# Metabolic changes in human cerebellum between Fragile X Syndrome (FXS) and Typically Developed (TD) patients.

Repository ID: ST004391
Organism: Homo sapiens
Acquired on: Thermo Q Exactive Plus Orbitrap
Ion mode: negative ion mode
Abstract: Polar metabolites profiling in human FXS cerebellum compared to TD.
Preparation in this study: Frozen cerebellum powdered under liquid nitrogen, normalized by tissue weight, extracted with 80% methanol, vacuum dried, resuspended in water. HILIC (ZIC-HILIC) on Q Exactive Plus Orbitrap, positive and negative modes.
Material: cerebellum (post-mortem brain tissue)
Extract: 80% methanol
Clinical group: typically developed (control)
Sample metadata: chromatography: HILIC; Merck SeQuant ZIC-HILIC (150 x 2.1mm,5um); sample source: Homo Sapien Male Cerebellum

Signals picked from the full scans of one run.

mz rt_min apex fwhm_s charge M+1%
82.028 0.63 1.6e5 13 - -
133.051 0.63 1.4e5 7 - -
118.040 0.63 1.3e5 7 - -
105.045 0.63 1.3e5 9 - -
162.066 0.63 1.3e5 7 - -
82.040 0.63 1.2e5 13 - -
99.019 0.63 1.1e5 9 - -
107.024 0.63 1.1e5 7 - -
138.066 0.63 1.1e5 7 - -
173.082 0.63 1.0e5 9 - -
124.050 0.63 1.0e5 6 - -
110.035 0.63 1.0e5 7 - -
86.023 0.63 9.6e4 12 - -
111.055 0.63 9.6e4 9 - -
114.018 0.63 8.9e4 12 - -
144.056 0.63 8.2e4 6 - -
173.046 0.63 7.0e4 7 - -
216.089 0.63 6.9e4 7 - -
95.024 0.63 6.7e4 7 - -
93.008 0.63 6.6e4 7 - -
165.077 0.63 5.7e4 7 - -
152.045 0.63 5.7e4 7 - -
161.082 0.63 5.3e4 7 - -
151.050 0.63 4.7e4 9 - -
135.055 0.63 4.6e4 9 - -
183.067 0.63 4.3e4 6 - -
119.024 0.63 3.5e4 7 - -
166.061 0.63 3.4e4 12 - -
127.050 0.63 2.8e4 13 - -
158.071 0.63 2.8e4 7 - -
113.060 0.63 2.8e4 89 - -
110.043 0.63 2.6e4 10 - -
204.913 0.63 2.3e4 26 - -
116.034 0.63 2.2e4 12 - -
115.039 0.67 8.2e4 16 - -
147.027 0.67 2.5e4 86 - -
170.081 0.67 2.4e4 10 - -
134.894 0.70 1.8e5 25 - -
169.086 0.70 2.9e4 21 - -
159.918 0.70 2.5e4 32 - -
156.920 0.72 2.6e4 98 - -
165.077 0.75 5.6e4 10 - -
80.010 0.80 5.5e4 31 - -
166.914 0.80 3.1e4 73 - -
211.170 0.80 2.3e4 7 - -
191.093 0.82 3.5e4 9 - -
82.028 0.87 1.9e5 6 - -
134.035 0.87 1.9e5 7 - -
84.008 0.87 1.9e5 57 - -
92.024 0.87 1.9e5 7 - -
120.056 0.87 1.8e5 15 - -
131.035 0.87 1.8e5 7 - -
136.051 0.87 1.6e5 6 - -
186.078 0.87 1.4e5 7 - -
130.040 0.87 1.4e5 9 - -
105.045 0.87 1.4e5 7 - -
101.059 0.87 1.3e5 29 - -
133.051 0.87 1.2e5 12 - -
124.050 0.87 1.2e5 7 - -
147.067 0.87 1.0e5 7 - -
175.062 0.87 1.0e5 9 - -
138.066 0.87 1.0e5 7 - -
122.035 0.87 9.9e4 13 - -
111.055 0.87 9.6e4 7 - -
107.024 0.87 9.2e4 9 - -
198.078 0.87 8.0e4 9 - -
110.035 0.87 7.9e4 7 - -
177.077 0.87 7.8e4 7 - -
189.077 0.87 7.8e4 15 - -
108.019 0.87 7.7e4 6 - -
149.046 0.87 6.8e4 12 - -
134.071 0.87 6.6e4 6 - -
202.073 0.87 6.2e4 7 - -
93.008 0.87 5.5e4 12 - -
160.051 0.87 4.7e4 7 - -
135.055 0.87 4.3e4 12 - -
161.082 0.87 4.0e4 6 - -
191.057 0.87 3.5e4 6 - -
166.061 0.87 3.1e4 16 - -
162.078 0.87 3.1e4 6 - -
110.043 0.87 3.0e4 9 - -
140.045 0.87 2.4e4 7 - -
193.072 0.87 2.3e4 6 - -
201.077 0.89 4.0e4 10 - -
159.102 0.89 2.5e4 18 - -
199.097 0.89 2.3e4 32 - -
213.149 0.92 2.4e4 81 - -
120.065 0.94 1.1e5 34 - -
122.024 0.94 2.5e4 57 - -
137.060 0.97 3.0e4 28 - -
97.028 0.97 2.8e4 22 - -
218.969 1.02 2.8e4 25 - -
133.065 1.04 2.4e4 50 - -
204.913 1.06 2.6e4 63 - -
99.044 1.06 2.5e4 23 - -
96.968 1.06 2.3e4 22 - -
242.104 1.09 2.4e4 6 - -
148.051 1.11 2.2e5 10 - -
120.056 1.11 2.1e5 13 - -
131.035 1.11 2.1e5 10 - -
92.024 1.11 2.0e5 10 - -
157.051 1.11 2.0e5 10 - -
134.894 1.11 2.0e5 13 - -
130.040 1.11 1.8e5 9 - -
136.051 1.11 1.7e5 10 - -
186.078 1.11 1.7e5 10 - -
133.051 1.11 1.7e5 9 - -
118.040 1.11 1.6e5 9 - -
163.062 1.11 1.6e5 16 - -
150.066 1.11 1.5e5 12 - -
121.051 1.11 1.5e5 10 - -
122.035 1.11 1.5e5 9 - -
105.045 1.11 1.5e5 13 - -
159.067 1.11 1.4e5 9 - -
124.050 1.11 1.4e5 10 - -
147.067 1.11 1.3e5 10 - -
107.024 1.11 1.2e5 10 - -
175.062 1.11 1.2e5 10 - -
162.066 1.11 1.2e5 10 - -
173.082 1.11 9.8e4 16 - -
110.035 1.11 9.5e4 9 - -
189.077 1.11 8.7e4 12 - -
177.077 1.11 8.4e4 10 - -
144.056 1.11 8.3e4 13 - -
149.046 1.11 7.7e4 10 - -
108.019 1.11 7.6e4 10 - -
173.046 1.11 7.4e4 10 - -
187.062 1.11 7.1e4 10 - -
161.046 1.11 7.0e4 6 - -
184.062 1.11 6.9e4 6 - -
134.071 1.11 6.4e4 7 - -
93.008 1.11 6.3e4 13 - -
214.073 1.11 6.2e4 7 - -
225.089 1.11 6.1e4 4 - -
216.089 1.11 5.8e4 12 - -
116.024 1.11 5.7e4 9 - -
135.030 1.11 5.5e4 4 - -
200.094 1.11 5.5e4 13 - -
161.082 1.11 5.5e4 7 - -
190.073 1.11 5.4e4 13 - -
174.078 1.11 5.0e4 7 - -
203.093 1.11 5.0e4 7 - -
119.024 1.11 4.7e4 10 - -
212.094 1.11 4.7e4 13 - -
191.057 1.11 4.5e4 7 - -
119.060 1.11 4.4e4 10 - -
135.066 1.11 4.4e4 7 - -
188.093 1.11 4.3e4 4 - -
96.055 1.11 4.3e4 12 - -
237.089 1.11 4.2e4 4 - -
166.061 1.11 4.2e4 18 - -
188.057 1.11 4.2e4 4 - -
120.019 1.11 3.8e4 6 - -
164.082 1.11 3.7e4 9 - -
151.050 1.11 3.6e4 20 - -
239.105 1.11 3.5e4 4 - -
243.100 1.11 3.5e4 9 - -
110.043 1.11 3.1e4 16 - -
252.100 1.11 2.6e4 10 - -
116.070 1.11 2.3e4 37 - -
176.057 1.11 2.3e4 7 - -
101.059 1.14 1.1e5 13 - -
139.006 1.16 2.4e4 57 - -
127.050 1.19 3.4e4 12 - -
169.086 1.19 2.8e4 7 - -
110.975 1.21 3.2e4 236 - -
204.088 1.21 3.0e4 9 - -
82.953 1.21 2.7e4 50 - -
250.037 1.21 2.3e4 4 - -
82.028 1.28 1.6e5 16 - -
130.040 1.28 1.4e5 9 - -
114.018 1.28 1.1e5 6 - -
138.066 1.28 1.0e5 6 - -
111.055 1.28 9.9e4 6 - -
99.019 1.28 9.8e4 16 - -
125.034 1.28 8.0e4 6 - -
97.039 1.28 6.3e4 16 - -
152.046 1.28 5.8e4 15 - -
138.030 1.28 5.0e4 4 - -
164.046 1.28 4.5e4 4 - -
135.055 1.28 4.0e4 4 - -
115.050 1.28 3.4e4 6 - -
174.066 1.28 2.7e4 9 - -
72.008 1.28 2.5e4 53 - -
229.084 1.28 2.3e4 4 - -
198.904 1.33 2.9e4 50 - -
158.892 1.33 2.4e4 47 - -
152.071 1.38 2.7e4 37 - -
131.070 1.38 2.5e4 66 - -
116.079 1.41 3.3e4 104 - -
131.035 1.43 1.3e5 9 - -
186.078 1.43 1.2e5 12 - -
122.035 1.43 9.7e4 12 - -
162.066 1.43 8.4e4 12 - -
110.035 1.43 6.4e4 12 - -
212.094 1.43 3.8e4 7 - -
225.089 1.43 3.7e4 4 - -
201.077 1.43 3.6e4 12 - -
191.093 1.43 3.4e4 13 - -
164.082 1.43 3.4e4 10 - -
160.051 1.43 3.3e4 10 - -
146.035 1.43 3.2e4 15 - -
144.056 1.45 5.2e4 12 - -
177.077 1.45 5.0e4 12 - -
202.073 1.45 3.3e4 12 - -
216.089 1.45 3.1e4 9 - -
184.062 1.45 3.0e4 7 - -
189.077 1.48 5.7e4 15 - -
200.094 1.48 3.1e4 7 - -
172.062 1.50 4.9e4 12 - -
119.024 1.50 3.4e4 7 - -
152.045 1.50 3.4e4 13 - -
140.045 1.50 3.1e4 10 - -
138.030 1.50 2.7e4 9 - -
139.050 1.50 2.7e4 10 - -
93.008 1.53 2.9e4 13 - -
133.040 1.53 2.8e4 7 - -
121.028 1.55 1.9e5 32 - -
183.967 1.58 3.8e4 56 - -
138.019 1.58 2.2e4 57 - -
84.008 1.60 1.7e5 23 - -
120.065 1.60 1.1e5 19 - -
209.001 1.63 2.7e4 7 - -
169.086 1.63 2.5e4 23 - -
101.060 1.67 1.3e5 61 - -
110.043 1.70 2.5e4 26 - -
173.117 1.70 2.5e4 66 - -
135.067 1.70 2.5e4 6 - -
150.001 1.75 2.3e4 25 - -
91.029 1.77 2.2e5 10 - -
91.021 1.77 1.9e5 16 - -
136.051 1.77 1.7e5 10 - -
150.066 1.77 1.5e5 10 - -
131.035 1.77 1.4e5 6 - -
100.984 1.77 1.3e5 167 - -
124.050 1.77 1.2e5 6 - -
121.051 1.77 1.2e5 10 - -
138.066 1.77 1.1e5 6 - -
111.055 1.77 1.0e5 6 - -
147.067 1.77 1.0e5 6 - -
159.067 1.77 1.0e5 10 - -
122.035 1.77 1.0e5 10 - -
175.062 1.77 9.8e4 6 - -
118.040 1.77 9.1e4 10 - -
110.035 1.77 8.0e4 10 - -
177.077 1.77 7.4e4 4 - -
146.071 1.77 7.1e4 6 - -
189.077 1.77 6.8e4 4 - -
172.062 1.77 6.5e4 4 - -
149.046 1.77 6.1e4 9 - -
108.019 1.77 5.7e4 9 - -
164.046 1.77 5.3e4 9 - -
108.055 1.77 5.2e4 7 - -
165.077 1.77 5.2e4 4 - -
134.071 1.77 4.9e4 9 - -
150.030 1.77 4.9e4 4 - -
213.089 1.77 4.8e4 4 - -
161.082 1.77 4.8e4 9 - -
152.046 1.77 4.4e4 4 - -
166.061 1.77 4.3e4 4 - -
225.089 1.77 4.2e4 4 - -
93.008 1.77 4.2e4 10 - -
190.073 1.77 4.0e4 7 - -
210.078 1.77 3.8e4 9 - -
146.035 1.77 3.7e4 7 - -
212.094 1.77 3.6e4 6 - -
216.089 1.77 3.6e4 6 - -
202.073 1.77 3.2e4 9 - -
98.035 1.77 3.1e4 9 - -
184.062 1.77 2.9e4 9 - -
127.050 1.77 2.8e4 9 - -
240.871 1.77 2.6e4 57 - -
133.040 1.77 2.6e4 7 - -
120.065 1.82 1.0e5 32 - -
806.547 1.82 3.7e4 10 - -
888.625 1.85 8.4e4 10 1 49
143.034 1.85 3.2e4 70 - -
116.070 1.85 2.5e4 45 - -
122.032 1.85 2.4e4 10 - -
485.283 1.87 8.1e4 9 1 33
904.620 1.87 6.6e4 10 1 56
906.636 1.87 6.1e4 13 1 50
416.761 1.87 4.3e4 9 2 71
892.620 1.87 3.7e4 10 - -
151.039 1.87 3.3e4 13 - -
810.528 1.87 2.9e4 10 - -
279.164 1.87 2.9e4 9 - -
96.968 1.87 2.7e4 45 - -
82.953 1.87 2.5e4 22 - -
74.989 1.87 2.3e4 6 - -
392.761 1.87 3.6e4 11 2 45
885.551 1.89 1.7e5 10 1 50
834.531 1.89 1.3e5 12 - -
835.535 1.89 1.1e5 10 1 44
309.174 1.89 3.6e4 9 - -
883.535 1.89 3.2e4 7 - -
321.211 1.89 2.8e4 15 - -
121.028 1.92 1.9e5 22 - -
131.035 1.92 1.9e5 7 - -
157.051 1.92 1.7e5 10 - -
120.056 1.92 1.6e5 10 - -
130.040 1.92 1.4e5 10 - -
186.078 1.92 1.3e5 10 - -
786.531 1.92 1.1e5 10 1 52
198.078 1.92 7.9e4 9 - -
177.077 1.92 7.3e4 10 - -
172.062 1.92 7.3e4 9 - -
144.056 1.92 6.5e4 9 - -
213.089 1.92 6.5e4 9 - -
202.073 1.92 6.3e4 9 - -
149.046 1.92 5.8e4 9 - -
108.019 1.92 5.5e4 9 - -
210.078 1.92 5.2e4 9 - -
93.008 1.92 5.0e4 7 - -
184.062 1.92 4.7e4 9 - -
200.094 1.92 4.5e4 7 - -
225.089 1.92 4.5e4 6 - -
116.024 1.92 4.3e4 6 - -
146.035 1.92 4.2e4 9 - -
108.055 1.92 4.1e4 9 - -
237.089 1.92 3.9e4 6 - -
134.071 1.92 3.7e4 9 - -
164.046 1.92 3.4e4 9 - -
809.520 1.92 3.3e4 12 - -
160.051 1.92 3.2e4 10 - -
857.520 1.92 3.2e4 10 1 77
138.030 1.92 3.1e4 7 - -
252.100 1.92 3.1e4 7 - -
161.082 1.92 3.1e4 7 - -
283.138 1.92 2.8e4 9 - -
174.066 1.92 2.7e4 6 - -
217.854 1.92 2.7e4 18 - -
239.105 1.92 2.6e4 7 - -
214.071 1.92 2.6e4 7 - -
255.100 1.92 2.5e4 9 - -
93.016 1.92 2.5e4 15 - -
243.100 1.92 2.4e4 6 - -
223.073 1.92 2.4e4 7 - -
191.057 1.92 2.3e4 6 - -
130.050 1.92 2.3e4 37 - -
233.917 1.92 2.3e4 12 - -
393.769 1.92 6.3e4 12 2 73
295.137 1.92 3.7e4 10 - -
303.233 1.92 3.0e4 8 - -
275.169 1.92 2.9e4 7 - -
91.021 1.94 2.2e5 26 - -
760.515 1.94 5.6e4 13 1 53
297.244 1.94 5.5e4 18 1 22
282.252 1.94 4.8e4 13 - -
240.059 1.94 3.5e4 13 - -
301.217 1.94 3.4e4 8 - -
156.066 1.94 2.7e4 15 - -
139.050 1.94 2.3e4 10 - -
279.233 1.95 5.3e4 12 - -
309.153 1.95 4.4e4 13 1 20
313.079 1.97 1.3e5 12 1 18
252.074 1.97 5.0e4 6 - -
248.582 1.97 3.8e4 6 - -
269.131 1.97 3.6e4 6 - -
112.039 1.97 3.0e4 38 - -
166.040 1.97 2.7e4 13 - -
164.082 1.97 2.6e4 10 - -
100.003 1.97 2.5e4 10 - -
492.181 1.97 3.4e4 7 1 38
509.289 1.97 2.7e4 9 1 31
84.008 1.99 1.9e5 26 - -
163.062 1.99 1.3e5 10 - -
159.067 1.99 1.2e5 10 - -
107.043 1.99 1.2e5 10 - -
216.089 1.99 4.6e4 9 - -
165.077 1.99 4.4e4 6 - -
150.030 1.99 4.2e4 7 - -
183.067 1.99 4.1e4 9 - -
190.073 1.99 3.7e4 9 - -
225.186 1.99 3.4e4 12 - -
138.909 1.99 3.3e4 23 - -
135.055 1.99 2.8e4 10 - -
191.093 1.99 2.8e4 6 - -
110.043 1.99 2.7e4 10 - -
166.061 1.99 2.5e4 10 - -
223.028 2.00 7.1e4 15 - -
297.047 2.00 2.5e4 13 - -
213.186 2.02 2.0e5 12 - -
248.080 2.02 1.0e5 10 - -
437.240 2.02 6.5e4 9 - -
241.181 2.02 5.7e4 10 - -
241.056 2.02 3.2e4 13 - -
271.228 2.02 3.0e4 15 - -
244.137 2.02 2.4e4 5 - -
294.180 2.02 2.5e4 15 - -
269.140 2.04 8.1e4 7 1 17
143.034 2.04 2.8e4 26 - -
147.027 2.04 2.6e4 16 - -
241.072 2.06 4.4e4 9 - -
249.150 2.06 2.7e4 10 - -
183.138 2.06 2.5e4 26 - -
155.070 2.06 2.4e4 22 - -
163.062 2.09 2.0e5 6 - -
136.051 2.09 2.0e5 6 - -
120.056 2.09 2.0e5 6 - -
